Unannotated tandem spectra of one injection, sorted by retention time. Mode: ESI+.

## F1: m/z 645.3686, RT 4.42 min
645.366 = 100%, 229.155 = 63%, 474.773 = 12%, 635.520 = 11%, 86.099 = 11%, 531.787 = 10%, 509.806 = 10%, 517.311 = 9%, 461.276 = 9%, 643.342 = 9%, 120.085 = 8%, 299.129 = 8%, 145.063 = 8%, 435.244 = 8%, 343.245 = 8%, 199.179 = 7%, 636.858 = 7%, 111.080 = 7%, 342.220 = 7%, 269.172 = 7%, 110.070 = 7%, 228.057 = 7%, 297.190 = 7%, 488.293 = 7%, 590.854 = 7%, 622.857 = 7%, 150.065 = 7%, 567.324 = 7%.

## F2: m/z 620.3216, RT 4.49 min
235.106 = 100%, 207.113 = 59%, 564.308 = 52%, 120.086 = 30%, 503.279 = 25%, 302.165 = 22%, 217.093 = 22%, 504.299 = 20%, 247.138 = 19%, 616.834 = 18%, 479.254 = 18%, 186.118 = 18%, 342.201 = 18%, 426.176 = 17%, 288.205 = 17%, 565.303 = 17%, 229.120 = 16%, 598.619 = 16%, 526.282 = 16%, 615.000 = 15%, 86.099 = 15%, 498.985 = 15%, 299.162 = 14%, 322.932 = 14%, 132.100 = 14%, 163.125 = 14%, 618.331 = 14%, 141.100 = 14%.

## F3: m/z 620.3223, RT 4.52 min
86.100 = 100%, 235.109 = 52%, 617.001 = 51%, 552.791 = 50%, 127.049 = 46%, 217.084 = 45%, 393.169 = 45%, 110.075 = 44%, 129.103 = 44%, 316.162 = 43%, 343.161 = 43%, 528.046 = 43%, 499.985 = 42%, 559.248 = 42%, 211.114 = 42%, 263.147 = 42%, 613.350 = 42%, 582.674 = 41%, 136.101 = 40%, 268.143 = 40%, 173.129 = 40%, 343.215 = 40%, 293.177 = 39%, 136.075 = 39%, 500.302 = 39%, 379.150 = 38%, 263.104 = 37%, 570.356 = 37%.

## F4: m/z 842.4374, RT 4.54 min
842.438 = 100%, 276.131 = 30%, 760.402 = 27%, 840.411 = 16%, 746.899 = 13%, 120.083 = 12%, 536.285 = 12%, 389.208 = 10%, 663.319 = 10%, 703.366 = 10%, 759.886 = 10%, 137.066 = 9%, 833.930 = 9%, 780.651 = 8%, 745.899 = 8%, 617.348 = 8%, 189.162 = 8%, 689.366 = 8%, 839.904 = 8%, 699.326 = 8%, 804.900 = 7%, 635.383 = 7%, 839.983 = 7%, 688.205 = 7%, 760.906 = 7%, 335.191 = 7%, 615.315 = 7%, 680.324 = 7%.

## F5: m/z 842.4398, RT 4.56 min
842.443 = 100%, 759.902 = 31%, 276.127 = 29%, 389.215 = 28%, 703.396 = 23%, 760.398 = 23%, 676.426 = 22%, 390.218 = 20%, 279.171 = 19%, 740.373 = 19%, 197.128 = 19%, 832.968 = 18%, 769.862 = 18%, 736.455 = 16%, 681.338 = 16%, 829.645 = 16%, 720.021 = 16%, 738.675 = 16%, 830.679 = 16%, 129.109 = 15%, 201.127 = 15%, 703.842 = 15%, 839.438 = 15%, 492.981 = 15%, 810.738 = 14%, 840.426 = 14%, 704.354 = 14%, 743.908 = 14%.

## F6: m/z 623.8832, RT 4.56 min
622.024 = 100%, 187.143 = 16%, 579.072 = 7%, 129.102 = 6%, 215.148 = 6%, 571.182 = 4%, 405.201 = 4%, 566.091 = 4%, 175.042 = 4%, 435.264 = 4%, 490.283 = 4%, 394.723 = 4%, 475.200 = 4%, 509.766 = 4%, 242.185 = 4%, 557.253 = 4%, 350.178 = 4%, 621.889 = 4%, 185.092 = 4%, 273.171 = 4%, 361.184 = 3%, 543.308 = 3%, 571.328 = 3%, 314.137 = 3%, 440.186 = 3%, 191.134 = 3%, 317.120 = 3%, 577.141 = 3%.

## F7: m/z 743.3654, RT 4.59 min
743.365 = 100%, 246.090 = 35%, 677.305 = 30%, 564.305 = 27%, 462.173 = 20%, 448.217 = 19%, 120.083 = 19%, 218.106 = 16%, 677.367 = 12%, 733.853 = 12%, 734.838 = 12%, 696.352 = 12%, 438.233 = 11%, 702.366 = 11%, 185.131 = 11%, 562.242 = 11%, 736.167 = 11%, 189.087 = 11%, 622.812 = 11%, 677.805 = 11%, 717.360 = 11%, 86.101 = 11%, 140.078 = 11%, 696.872 = 11%, 733.363 = 11%, 644.913 = 10%, 458.178 = 10%, 363.146 = 10%.

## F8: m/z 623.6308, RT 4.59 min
622.026 = 100%, 247.113 = 20%, 215.136 = 17%, 622.090 = 12%, 185.165 = 9%, 574.567 = 7%, 497.209 = 6%, 620.365 = 6%, 301.123 = 6%, 600.732 = 6%, 352.689 = 5%, 187.151 = 5%, 272.169 = 5%, 548.611 = 5%, 621.089 = 5%, 357.211 = 5%, 213.163 = 5%, 555.542 = 5%, 480.742 = 4%, 539.993 = 4%, 607.088 = 4%, 247.150 = 4%, 345.154 = 4%, 602.838 = 4%, 549.099 = 4%, 356.224 = 4%, 445.203 = 4%, 157.097 = 4%.

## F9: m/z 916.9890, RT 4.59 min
916.989 = 100%, 673.194 = 40%, 823.196 = 38%, 815.439 = 37%, 129.107 = 29%, 750.695 = 29%, 548.271 = 29%, 815.879 = 29%, 914.897 = 27%, 431.221 = 26%, 706.814 = 25%, 707.387 = 24%, 590.293 = 24%, 80.950 = 23%, 529.216 = 23%, 790.900 = 23%, 798.543 = 23%, 514.306 = 22%, 477.302 = 21%, 331.236 = 21%, 851.438 = 21%, 406.257 = 21%, 527.967 = 21%, 657.019 = 20%, 627.336 = 20%, 782.782 = 19%, 878.957 = 19%, 581.309 = 19%.

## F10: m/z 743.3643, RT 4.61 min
743.360 = 100%, 246.092 = 33%, 564.309 = 30%, 333.117 = 20%, 734.354 = 18%, 448.223 = 15%, 462.171 = 15%, 579.267 = 12%, 734.850 = 11%, 677.398 = 10%, 603.551 = 10%, 104.053 = 10%, 534.249 = 9%, 247.091 = 9%, 741.419 = 9%, 216.096 = 8%, 316.097 = 8%, 464.179 = 8%, 614.118 = 8%, 551.268 = 8%, 705.521 = 8%, 605.553 = 8%, 417.235 = 7%, 140.073 = 7%, 678.445 = 7%, 248.178 = 7%, 219.116 = 7%, 701.099 = 7%.

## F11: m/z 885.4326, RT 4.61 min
885.429 = 100%, 813.416 = 17%, 349.150 = 15%, 202.078 = 15%, 814.424 = 14%, 363.149 = 14%, 832.908 = 12%, 725.832 = 10%, 431.222 = 8%, 350.148 = 8%, 643.260 = 8%, 817.287 = 8%, 813.736 = 8%, 448.221 = 8%, 868.823 = 8%, 162.978 = 8%, 434.193 = 8%, 832.396 = 8%, 508.995 = 8%, 732.877 = 7%, 547.269 = 7%, 177.084 = 7%, 706.371 = 7%, 693.374 = 7%, 623.383 = 7%, 642.363 = 7%, 330.212 = 7%, 861.427 = 7%.

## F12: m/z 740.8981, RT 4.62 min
564.314 = 100%, 480.197 = 70%, 246.087 = 69%, 400.735 = 57%, 677.324 = 55%, 571.435 = 52%, 229.149 = 51%, 734.347 = 49%, 469.390 = 48%, 333.119 = 45%, 565.314 = 44%, 674.030 = 44%, 600.390 = 44%, 321.717 = 42%, 229.116 = 40%, 734.872 = 40%, 605.953 = 39%, 626.872 = 39%, 298.089 = 37%, 580.253 = 36%, 372.192 = 36%, 630.812 = 36%, 216.126 = 35%, 642.040 = 35%, 315.107 = 35%, 736.679 = 34%, 353.163 = 34%, 597.085 = 34%.

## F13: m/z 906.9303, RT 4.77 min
906.929 = 100%, 862.903 = 11%, 104.055 = 8%, 769.360 = 7%, 458.230 = 7%, 283.024 = 6%, 785.853 = 5%, 888.460 = 5%, 181.087 = 5%, 892.433 = 5%, 246.086 = 5%, 863.944 = 5%, 898.438 = 5%, 904.446 = 4%, 646.361 = 4%, 460.239 = 4%, 861.785 = 4%, 904.750 = 4%, 734.842 = 4%, 760.870 = 4%, 771.875 = 4%, 232.178 = 4%, 187.119 = 4%, 579.247 = 4%, 684.330 = 4%, 863.510 = 4%, 769.867 = 4%, 704.252 = 3%.

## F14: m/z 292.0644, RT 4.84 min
158.977 = 100%, 160.975 = 61%, 129.072 = 23%, 159.980 = 16%, 123.002 = 8%, 128.064 = 6%, 161.977 = 4%, 105.072 = 3%, 191.086 = 3%, 161.009 = 2%, 125.008 = 2%, 99.050 = 2%, 132.963 = 2%, 128.034 = 2%, 103.055 = 2%, 145.046 = 2%, 159.024 = 2%, 161.031 = 2%, 124.013 = 1%, 130.079 = 1%, 206.104 = 1%, 240.068 = 1%, 162.075 = 1%, 167.983 = 1%, 212.048 = 1%, 225.088 = 1%, 167.082 = 1%, 117.071 = 1%.

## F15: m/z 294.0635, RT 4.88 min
158.977 = 100%, 160.974 = 85%, 129.072 = 24%, 162.972 = 15%, 159.981 = 12%, 128.065 = 9%, 161.976 = 8%, 123.001 = 6%, 205.102 = 4%, 124.009 = 3%, 124.998 = 3%, 91.058 = 2%, 162.021 = 2%, 277.032 = 2%, 196.995 = 2%, 240.068 = 2%, 212.040 = 1%, 127.057 = 1%, 159.053 = 1%, 145.065 = 1%, 125.015 = 1%, 155.063 = 1%, 228.042 = 1%, 130.084 = 1%.

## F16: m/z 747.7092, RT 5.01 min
747.708 = 100%, 246.089 = 38%, 333.122 = 19%, 741.700 = 19%, 742.035 = 17%, 104.053 = 12%, 703.375 = 12%, 660.356 = 11%, 742.361 = 11%, 480.189 = 11%, 462.177 = 9%, 435.160 = 7%, 517.301 = 7%, 229.066 = 7%, 349.145 = 7%, 741.364 = 7%, 201.068 = 6%, 434.177 = 6%, 716.906 = 6%, 717.697 = 6%, 120.081 = 5%, 661.353 = 5%, 463.171 = 5%, 605.537 = 5%, 482.191 = 5%, 432.195 = 4%, 315.111 = 4%, 677.817 = 4%.

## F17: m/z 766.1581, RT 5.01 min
577.524 = 100%, 299.171 = 84%, 263.141 = 80%, 127.091 = 78%, 671.610 = 76%, 129.101 = 75%, 663.202 = 65%, 136.083 = 64%, 655.917 = 63%, 363.140 = 60%, 665.640 = 59%, 646.301 = 58%, 675.313 = 57%, 740.411 = 56%, 207.104 = 55%, 180.100 = 54%, 671.892 = 54%, 661.654 = 53%, 393.200 = 53%, 273.118 = 52%, 586.342 = 51%, 225.091 = 51%, 445.252 = 50%, 755.397 = 50%, 228.127 = 48%, 343.188 = 48%, 582.310 = 47%, 763.899 = 47%.

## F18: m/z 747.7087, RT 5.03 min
747.710 = 100%, 246.091 = 45%, 333.125 = 19%, 104.055 = 18%, 742.033 = 14%, 741.702 = 13%, 435.169 = 13%, 703.372 = 12%, 522.305 = 11%, 742.364 = 11%, 605.549 = 10%, 480.188 = 10%, 741.375 = 9%, 660.348 = 8%, 229.065 = 8%, 452.196 = 8%, 334.128 = 8%, 677.809 = 7%, 579.262 = 7%, 603.533 = 7%, 462.178 = 7%, 201.067 = 7%, 218.097 = 7%, 734.346 = 6%, 316.089 = 6%, 562.247 = 6%, 106.052 = 6%, 717.402 = 5%.

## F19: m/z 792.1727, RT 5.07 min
605.550 = 100%, 606.553 = 42%, 607.562 = 32%, 184.074 = 21%, 185.073 = 18%, 790.068 = 13%, 566.526 = 12%, 701.720 = 12%, 278.079 = 11%, 729.130 = 11%, 352.278 = 10%, 621.016 = 10%, 604.543 = 10%, 603.540 = 10%, 524.634 = 9%, 120.083 = 9%, 558.831 = 9%, 608.573 = 9%, 789.173 = 9%, 637.819 = 9%, 790.557 = 9%, 686.864 = 8%, 788.770 = 8%, 275.038 = 8%, 484.816 = 8%, 102.058 = 8%, 652.003 = 8%, 610.261 = 8%.

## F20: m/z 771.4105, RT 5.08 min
771.406 = 100%, 768.065 = 14%, 611.249 = 12%, 565.328 = 12%, 663.996 = 11%, 768.987 = 10%, 274.130 = 10%, 627.547 = 10%, 698.673 = 10%, 449.219 = 9%, 319.112 = 9%, 215.136 = 9%, 441.279 = 9%, 738.044 = 9%, 769.128 = 9%, 445.239 = 8%, 604.226 = 8%, 267.109 = 8%, 327.254 = 8%, 650.240 = 8%, 703.552 = 8%, 651.774 = 8%, 295.117 = 8%, 569.088 = 8%, 705.370 = 8%, 441.698 = 8%, 718.879 = 7%, 322.055 = 7%.

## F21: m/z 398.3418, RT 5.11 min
398.341 = 100%, 162.975 = 12%, 332.225 = 9%, 385.199 = 9%, 234.919 = 8%, 266.112 = 7%, 304.021 = 7%, 190.971 = 7%, 129.101 = 7%, 111.006 = 6%, 263.998 = 6%, 248.891 = 6%, 154.941 = 6%.

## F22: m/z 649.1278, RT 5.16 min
275.040 = 100%, 277.038 = 65%, 306.077 = 24%, 276.041 = 19%, 160.976 = 17%, 158.974 = 15%, 278.034 = 13%, 308.079 = 11%, 505.221 = 8%, 129.072 = 7%, 110.072 = 7%, 598.273 = 7%, 200.991 = 7%, 586.939 = 6%, 316.168 = 6%, 511.782 = 6%, 371.939 = 6%, 457.240 = 6%, 450.243 = 6%, 466.733 = 6%, 558.289 = 6%, 129.138 = 5%, 477.281 = 5%, 284.099 = 5%, 363.196 = 5%, 621.369 = 5%, 234.868 = 5%, 206.982 = 5%.

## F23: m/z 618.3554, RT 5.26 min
503.271 = 100%, 411.008 = 72%, 477.189 = 69%, 522.922 = 68%, 116.920 = 66%, 599.021 = 62%, 325.118 = 62%, 215.143 = 59%, 588.297 = 57%, 245.107 = 56%, 173.133 = 55%, 212.155 = 54%, 495.048 = 54%, 539.999 = 54%, 553.375 = 54%, 557.274 = 54%, 346.887 = 53%, 367.157 = 53%, 200.139 = 52%, 581.320 = 52%, 123.051 = 52%, 201.118 = 52%, 228.130 = 52%, 258.103 = 51%, 400.716 = 50%, 552.817 = 50%, 468.817 = 50%, 402.235 = 49%.

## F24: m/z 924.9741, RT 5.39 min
922.010 = 100%, 923.015 = 26%, 924.971 = 12%, 453.226 = 4%, 778.945 = 4%, 515.222 = 3%, 777.344 = 3%, 566.321 = 3%, 366.201 = 3%, 913.968 = 3%, 922.172 = 3%, 816.433 = 3%, 817.418 = 3%, 777.920 = 3%, 736.429 = 2%, 789.905 = 2%, 805.986 = 2%, 253.114 = 2%, 679.891 = 2%, 869.009 = 2%, 778.417 = 2%, 843.161 = 2%, 216.101 = 2%, 880.482 = 2%, 786.941 = 2%, 678.313 = 2%, 778.378 = 2%, 843.613 = 2%.

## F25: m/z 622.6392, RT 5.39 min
615.963 = 100%, 188.102 = 93%, 550.286 = 71%, 216.097 = 57%, 615.631 = 49%, 549.938 = 44%, 172.077 = 38%, 171.079 = 35%, 617.294 = 31%, 253.118 = 31%, 181.097 = 30%, 136.077 = 29%, 457.729 = 28%, 251.111 = 28%, 405.180 = 26%, 587.291 = 24%, 616.953 = 23%, 378.193 = 23%, 159.096 = 22%, 516.256 = 22%, 365.191 = 21%, 396.164 = 21%, 402.216 = 21%, 616.288 = 21%, 600.817 = 21%, 550.603 = 21%, 617.951 = 21%, 462.269 = 21%.

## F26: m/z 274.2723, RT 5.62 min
274.273 = 100%, 256.266 = 22%, 257.266 = 20%, 158.981 = 12%, 88.082 = 11%, 100.991 = 10%, 124.998 = 10%, 167.016 = 9%, 109.104 = 8%, 106.086 = 8%, 99.002 = 8%, 232.259 = 7%, 198.220 = 7%, 257.176 = 6%, 130.086 = 6%, 230.252 = 5%.

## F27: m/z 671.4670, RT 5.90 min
186.123 = 100%, 671.466 = 55%, 566.426 = 40%, 129.103 = 32%, 453.340 = 25%, 538.415 = 20%, 567.423 = 14%, 454.340 = 14%, 404.246 = 13%, 84.085 = 11%, 243.141 = 11%, 548.429 = 10%, 405.260 = 10%, 287.174 = 10%, 225.119 = 9%, 281.202 = 9%, 311.168 = 9%, 140.062 = 9%, 207.149 = 9%, 268.229 = 8%, 365.124 = 8%, 394.285 = 8%, 242.910 = 8%, 574.863 = 8%, 149.014 = 8%, 304.083 = 8%, 361.067 = 8%, 548.392 = 8%.

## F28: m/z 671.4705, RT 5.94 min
129.103 = 100%, 186.123 = 94%, 671.467 = 60%, 566.430 = 42%, 435.333 = 17%, 347.227 = 15%, 453.343 = 13%, 404.250 = 12%, 187.128 = 10%, 567.424 = 10%, 84.086 = 9%, 169.097 = 9%, 329.222 = 8%, 120.086 = 8%, 548.408 = 8%, 653.468 = 8%, 436.327 = 7%, 226.129 = 7%, 538.432 = 6%, 130.102 = 5%, 549.419 = 5%, 356.230 = 5%, 438.176 = 5%, 243.140 = 5%, 539.439 = 5%, 224.166 = 5%, 268.221 = 5%, 325.244 = 5%.

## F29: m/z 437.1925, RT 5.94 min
437.190 = 100%, 158.975 = 33%, 129.074 = 6%, 169.107 = 6%, 172.949 = 5%, 120.079 = 5%, 127.052 = 5%, 419.203 = 5%, 191.995 = 5%, 224.036 = 5%, 234.959 = 4%, 269.035 = 4%, 286.888 = 4%, 275.033 = 4%, 313.221 = 4%, 358.230 = 4%, 196.993 = 4%, 324.206 = 4%, 221.024 = 4%, 304.120 = 4%, 357.203 = 3%, 171.016 = 3%, 342.250 = 3%, 301.957 = 3%, 210.181 = 3%, 136.087 = 3%.

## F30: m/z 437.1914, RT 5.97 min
437.190 = 100%, 158.978 = 24%, 120.083 = 11%, 129.072 = 10%, 303.120 = 5%, 275.040 = 5%, 228.990 = 3%, 240.072 = 3%, 98.995 = 2%, 244.093 = 2%, 226.151 = 2%, 184.945 = 2%, 322.193 = 2%, 337.200 = 2%, 351.133 = 2%, 394.843 = 2%, 282.992 = 2%, 189.041 = 2%, 223.096 = 2%, 132.960 = 2%, 138.092 = 2%, 377.253 = 2%, 280.928 = 2%, 121.083 = 1%, 241.193 = 1%, 337.118 = 1%, 142.067 = 1%, 361.079 = 1%.

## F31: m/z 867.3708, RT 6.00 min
453.166 = 100%, 454.166 = 31%, 455.165 = 20%, 437.189 = 10%, 603.519 = 9%, 456.178 = 7%, 485.331 = 5%, 385.216 = 5%, 523.781 = 4%, 226.125 = 4%, 455.754 = 4%, 626.325 = 4%, 243.119 = 4%, 192.963 = 4%, 507.359 = 4%, 864.514 = 4%, 817.460 = 3%, 201.132 = 3%, 451.213 = 3%, 581.317 = 3%, 229.144 = 3%, 643.329 = 3%, 187.145 = 3%, 268.812 = 3%, 186.078 = 3%, 678.790 = 3%, 604.513 = 3%, 706.940 = 3%.

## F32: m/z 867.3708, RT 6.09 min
453.165 = 100%, 454.168 = 21%, 455.166 = 10%, 456.179 = 3%, 437.202 = 2%, 603.537 = 2%, 605.547 = 2%, 119.086 = 1%, 604.533 = 1%.

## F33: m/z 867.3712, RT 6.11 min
453.162 = 100%, 454.164 = 18%, 603.534 = 15%, 437.192 = 13%, 202.079 = 8%, 438.183 = 8%, 604.530 = 8%, 259.104 = 6%, 455.155 = 5%, 541.750 = 5%, 170.138 = 5%, 456.171 = 5%, 413.036 = 5%, 311.255 = 5%, 335.161 = 5%, 839.977 = 5%, 808.960 = 5%, 755.004 = 5%, 635.890 = 5%, 323.962 = 5%, 184.072 = 4%, 225.015 = 4%, 207.999 = 4%, 455.191 = 4%, 120.969 = 4%, 281.143 = 4%, 215.134 = 4%, 143.121 = 4%.

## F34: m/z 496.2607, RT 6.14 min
184.073 = 100%, 311.258 = 11%, 184.103 = 11%, 86.098 = 9%, 302.673 = 7%, 125.008 = 6%, 185.998 = 6%, 142.951 = 6%, 151.160 = 5%, 154.943 = 5%, 124.935 = 5%, 263.204 = 5%, 95.087 = 5%, 184.135 = 5%, 312.193 = 5%, 415.185 = 5%, 256.987 = 5%, 135.116 = 5%, 437.196 = 5%, 367.169 = 4%, 336.022 = 4%, 395.485 = 4%, 140.070 = 4%, 110.072 = 4%, 442.943 = 4%, 411.008 = 4%, 134.996 = 3%, 323.210 = 3%.

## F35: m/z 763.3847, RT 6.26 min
184.073 = 100%, 760.590 = 29%, 577.520 = 27%, 187.145 = 25%, 480.273 = 14%, 575.519 = 14%, 761.582 = 13%, 548.193 = 12%, 604.441 = 12%, 555.879 = 12%, 125.001 = 12%, 215.146 = 12%, 86.107 = 11%, 716.406 = 11%, 319.935 = 11%, 367.146 = 10%, 747.393 = 10%, 592.989 = 10%, 578.523 = 10%, 705.331 = 10%, 387.280 = 10%, 437.275 = 10%, 183.001 = 9%, 216.128 = 9%, 265.961 = 9%, 505.256 = 9%, 677.337 = 9%, 706.093 = 9%.

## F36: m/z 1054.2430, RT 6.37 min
358.169 = 100%, 1054.238 = 23%, 359.174 = 21%, 520.296 = 13%, 337.266 = 9%, 1051.522 = 9%, 543.327 = 9%, 358.247 = 8%, 520.251 = 8%, 341.156 = 8%, 564.344 = 7%, 673.286 = 7%, 471.253 = 7%, 472.242 = 7%, 1016.520 = 7%, 909.815 = 7%, 1015.491 = 7%, 1051.243 = 7%, 360.182 = 6%, 949.666 = 6%, 566.278 = 6%, 1020.602 = 6%, 544.328 = 6%, 836.944 = 6%, 1001.536 = 5%, 634.412 = 5%, 998.933 = 5%, 819.620 = 5%.

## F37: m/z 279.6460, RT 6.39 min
184.073 = 100%, 125.001 = 53%, 240.099 = 39%, 104.109 = 34%, 190.963 = 22%, 216.978 = 22%, 162.948 = 18%, 181.025 = 17%, 136.932 = 15%, 118.921 = 14%, 172.952 = 14%, 198.967 = 14%, 241.097 = 11%, 154.939 = 9%, 149.013 = 9%, 208.973 = 9%, 240.025 = 9%, 115.056 = 7%, 182.031 = 7%, 257.104 = 7%, 114.001 = 7%, 185.074 = 7%, 214.964 = 7%, 226.016 = 6%, 229.970 = 6%, 272.138 = 6%, 86.102 = 6%, 98.987 = 6%.

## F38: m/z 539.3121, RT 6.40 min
483.247 = 100%, 146.982 = 51%, 337.271 = 42%, 539.313 = 19%, 104.112 = 13%, 240.099 = 11%, 484.247 = 8%, 371.179 = 7%, 164.991 = 5%, 338.274 = 5%, 509.771 = 5%, 184.072 = 4%, 473.200 = 4%, 86.100 = 3%, 359.249 = 3%, 371.681 = 2%, 151.023 = 2%, 502.324 = 2%, 105.958 = 2%, 277.043 = 2%, 479.179 = 2%, 510.277 = 2%, 386.659 = 2%, 147.118 = 2%, 121.104 = 2%, 483.324 = 2%, 185.073 = 2%, 337.198 = 2%.

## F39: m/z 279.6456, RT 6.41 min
184.073 = 100%, 125.002 = 55%, 104.108 = 36%, 240.102 = 22%, 198.971 = 19%, 190.960 = 17%, 181.025 = 17%, 162.945 = 16%, 216.979 = 13%, 165.007 = 12%, 118.923 = 11%, 136.935 = 10%, 166.064 = 10%, 86.098 = 9%, 258.039 = 9%, 172.954 = 9%, 192.955 = 8%, 210.967 = 8%, 213.954 = 7%, 134.998 = 7%, 241.101 = 7%, 112.992 = 7%, 242.098 = 7%, 137.030 = 7%, 172.915 = 6%, 221.080 = 6%, 187.022 = 6%, 196.069 = 6%.

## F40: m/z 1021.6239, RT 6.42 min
520.336 = 100%, 184.074 = 40%, 521.341 = 30%, 542.317 = 8%, 185.076 = 6%, 522.336 = 5%, 524.273 = 5%, 502.326 = 3%, 503.331 = 2%, 104.109 = 2%, 545.346 = 2%, 544.357 = 2%, 361.276 = 2%, 566.318 = 1%, 502.285 = 1%, 543.327 = 1%, 203.174 = 1%, 504.335 = 1%, 120.080 = 1%.

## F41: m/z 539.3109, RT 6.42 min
483.245 = 100%, 146.983 = 39%, 184.072 = 38%, 337.271 = 37%, 539.305 = 23%, 359.252 = 11%, 497.196 = 10%, 484.264 = 10%, 479.186 = 9%, 240.097 = 7%, 104.110 = 7%, 526.318 = 5%, 509.780 = 4%, 164.993 = 4%, 107.090 = 4%, 484.114 = 3%, 120.080 = 3%, 258.104 = 3%, 265.100 = 3%, 458.220 = 3%, 505.705 = 3%, 294.150 = 3%, 181.050 = 3%, 184.129 = 3%, 234.174 = 3%, 319.147 = 3%, 379.024 = 3%, 371.145 = 3%.

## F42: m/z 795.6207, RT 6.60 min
184.073 = 100%, 496.338 = 70%, 497.341 = 17%, 185.077 = 6%, 478.329 = 4%, 498.342 = 3%, 518.318 = 2%, 606.549 = 2%.

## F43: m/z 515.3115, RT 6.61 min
459.245 = 100%, 313.272 = 62%, 146.983 = 55%, 515.311 = 22%, 240.099 = 10%, 314.273 = 7%, 460.247 = 5%, 478.252 = 5%, 104.107 = 5%, 275.257 = 5%, 86.101 = 4%, 485.780 = 3%, 282.273 = 3%, 420.252 = 3%, 424.265 = 3%, 120.082 = 2%, 241.101 = 2%, 325.275 = 2%, 442.178 = 2%, 497.209 = 2%, 396.192 = 2%, 359.188 = 2%, 389.757 = 2%, 321.129 = 2%, 283.282 = 2%, 335.258 = 2%, 149.135 = 2%, 137.096 = 2%.

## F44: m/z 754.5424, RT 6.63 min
754.539 = 100%, 382.272 = 40%, 361.271 = 39%, 467.360 = 22%, 389.303 = 19%, 363.290 = 18%, 147.114 = 17%, 518.311 = 17%, 337.276 = 16%, 495.341 = 15%, 86.098 = 15%, 390.314 = 14%, 497.355 = 13%, 260.194 = 12%, 496.354 = 12%, 86.122 = 12%, 308.302 = 11%, 184.078 = 11%, 261.259 = 10%, 107.091 = 10%, 148.123 = 10%, 314.293 = 10%, 694.494 = 10%, 184.099 = 10%, 427.003 = 10%, 739.567 = 9%, 339.293 = 9%, 189.165 = 9%.

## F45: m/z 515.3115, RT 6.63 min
459.248 = 100%, 313.274 = 41%, 146.984 = 16%, 460.252 = 9%, 396.742 = 8%, 349.992 = 7%, 221.055 = 7%, 459.296 = 7%, 142.937 = 6%, 166.088 = 6%, 86.096 = 6%, 281.099 = 6%, 302.739 = 6%, 453.282 = 6%, 382.182 = 5%, 329.184 = 5%, 307.157 = 5%, 192.953 = 5%, 282.280 = 5%, 147.011 = 5%, 376.905 = 5%, 384.163 = 5%, 300.290 = 4%, 175.111 = 4%, 425.087 = 4%, 485.772 = 4%, 223.094 = 4%, 417.146 = 4%.

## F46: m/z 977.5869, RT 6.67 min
454.289 = 100%, 455.295 = 30%, 436.280 = 24%, 313.272 = 23%, 339.287 = 17%, 314.277 = 10%, 456.294 = 9%, 524.300 = 9%, 393.243 = 6%, 437.282 = 5%, 282.276 = 4%, 496.338 = 4%, 394.233 = 4%, 216.056 = 3%, 340.299 = 2%, 120.081 = 2%, 739.910 = 2%, 533.239 = 2%, 525.301 = 2%, 352.276 = 2%, 526.291 = 2%, 313.388 = 2%, 217.071 = 2%, 473.282 = 2%, 341.305 = 2%, 632.613 = 2%, 867.308 = 2%, 436.341 = 2%.

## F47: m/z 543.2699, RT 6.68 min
184.073 = 100%, 207.998 = 42%, 339.288 = 30%, 475.216 = 10%, 340.298 = 6%, 258.118 = 5%, 459.248 = 5%, 408.974 = 4%, 282.280 = 3%, 476.216 = 3%, 120.967 = 2%, 516.250 = 2%, 285.299 = 2%, 442.233 = 2%, 493.214 = 2%, 258.155 = 2%, 408.119 = 2%, 528.354 = 2%, 121.100 = 2%, 149.132 = 2%, 339.946 = 2%, 124.080 = 2%, 279.239 = 2%, 106.052 = 2%, 494.231 = 2%, 247.243 = 2%, 478.213 = 2%, 416.266 = 2%.

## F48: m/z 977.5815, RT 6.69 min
454.289 = 100%, 313.272 = 44%, 436.283 = 28%, 455.293 = 22%, 339.286 = 21%, 314.279 = 7%, 437.290 = 6%, 524.295 = 4%, 456.291 = 4%, 393.241 = 4%, 340.295 = 3%, 496.338 = 3%, 497.334 = 3%, 498.343 = 3%, 478.329 = 2%, 184.074 = 2%, 315.276 = 2%, 881.787 = 2%, 155.182 = 2%, 454.431 = 2%, 216.078 = 2%, 498.257 = 2%, 880.784 = 2%, 215.131 = 2%, 506.280 = 2%, 438.295 = 2%, 239.088 = 2%, 890.714 = 2%.

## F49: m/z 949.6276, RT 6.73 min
496.337 = 100%, 518.314 = 34%, 497.341 = 23%, 104.108 = 15%, 184.076 = 14%, 339.288 = 13%, 498.346 = 10%, 941.506 = 8%, 519.321 = 7%, 443.985 = 7%, 771.776 = 7%, 772.857 = 7%, 460.270 = 6%, 757.516 = 6%, 496.417 = 6%, 869.188 = 6%, 850.976 = 5%, 725.362 = 5%, 543.322 = 5%, 836.383 = 5%, 328.183 = 5%, 518.398 = 5%, 732.995 = 5%, 905.028 = 5%, 486.268 = 5%, 520.328 = 5%, 840.468 = 4%, 488.314 = 4%.

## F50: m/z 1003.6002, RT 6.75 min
522.353 = 100%, 339.288 = 98%, 184.074 = 55%, 523.352 = 34%, 480.306 = 31%, 340.292 = 22%, 481.311 = 10%, 524.362 = 6%, 341.292 = 4%, 544.334 = 4%, 524.273 = 4%, 518.315 = 4%, 496.339 = 3%, 504.340 = 3%, 525.356 = 2%, 519.332 = 2%, 462.290 = 2%, 502.288 = 2%, 520.341 = 2%, 186.075 = 2%, 198.053 = 1%, 497.337 = 1%, 525.271 = 1%, 185.074 = 1%, 522.447 = 1%.

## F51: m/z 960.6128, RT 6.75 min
339.287 = 100%, 480.307 = 41%, 340.291 = 24%, 481.310 = 9%, 341.295 = 3%, 308.291 = 2%, 482.310 = 2%, 544.337 = 1%.

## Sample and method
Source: Homo sapiens
Mass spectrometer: maXis
Extract: ethyl acetate and methanol
Material: sputum
Clinical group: cystic fibrosis
Method: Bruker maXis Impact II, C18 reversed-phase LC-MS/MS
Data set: Longitudinal CF Sputum Samples
Keywords: Cystic Fibrosis
